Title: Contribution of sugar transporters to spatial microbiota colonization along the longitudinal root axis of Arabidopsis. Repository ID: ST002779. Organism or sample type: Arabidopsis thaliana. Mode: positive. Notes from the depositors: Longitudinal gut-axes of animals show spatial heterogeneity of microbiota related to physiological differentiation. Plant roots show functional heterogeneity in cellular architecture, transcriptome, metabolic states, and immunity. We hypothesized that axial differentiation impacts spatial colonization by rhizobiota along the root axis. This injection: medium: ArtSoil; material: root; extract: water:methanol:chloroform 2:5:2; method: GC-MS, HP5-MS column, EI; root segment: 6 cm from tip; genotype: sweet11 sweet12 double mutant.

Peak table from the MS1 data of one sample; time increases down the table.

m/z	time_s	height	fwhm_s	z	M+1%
451.2	1240	2.3e3	2	1	41
160.0	1240	2.1e3	2	-	-
305.1	1240	2.1e3	3	-	-
117.0	1243	9.7e3	3	1	15
129.0	1243	7.1e3	2	-	-
132.0	1243	5.7e3	2	-	-
271.0	1243	2.1e3	3	-	-
361.2	1243	1.0e4	2	1	36
425.4	1243	6.2e3	2	1	41
440.4	1243	2.2e3	2	1	45
280.1	1244	5.0e3	2	-	-
206.1	1244	5.0e3	2	-	-
249.0	1244	3.7e3	2	-	-
192.0	1244	3.3e3	3	-	-
265.0	1244	1.5e4	2	1	29
325.0	1244	1.4e4	2	1	35
279.1	1244	1.3e4	2	-	-
191.0	1244	1.3e4	3	-	-
205.0	1244	1.2e4	2	-	-
399.0	1244	1.1e4	2	1	35
339.0	1244	1.1e4	2	1	36
145.1	1244	8.1e3	3	-	-
413.1	1244	5.9e3	2	-	-
459.0	1244	5.2e3	2	1	47
535.0	1244	4.9e3	2	1	46
353.1	1244	4.3e3	2	-	-
476.0	1244	3.8e3	2	-	-
384.9	1244	3.4e3	2	1	41
473.0	1244	3.2e3	2	1	45
285.0	1244	3.1e3	2	1	24
323.0	1244	2.8e3	2	1	34
462.9	1244	2.7e3	2	1	38
443.1	1244	2.7e3	2	1	48
150.0	1244	2.2e3	3	-	-
225.0	1244	2.0e3	2	1	27
489.1	1245	8.3e3	2	1	46
461.0	1245	8.3e3	2	1	46
417.0	1245	7.4e3	2	1	37
475.0	1245	7.3e3	2	-	-
193.0	1245	6.1e3	2	1	24
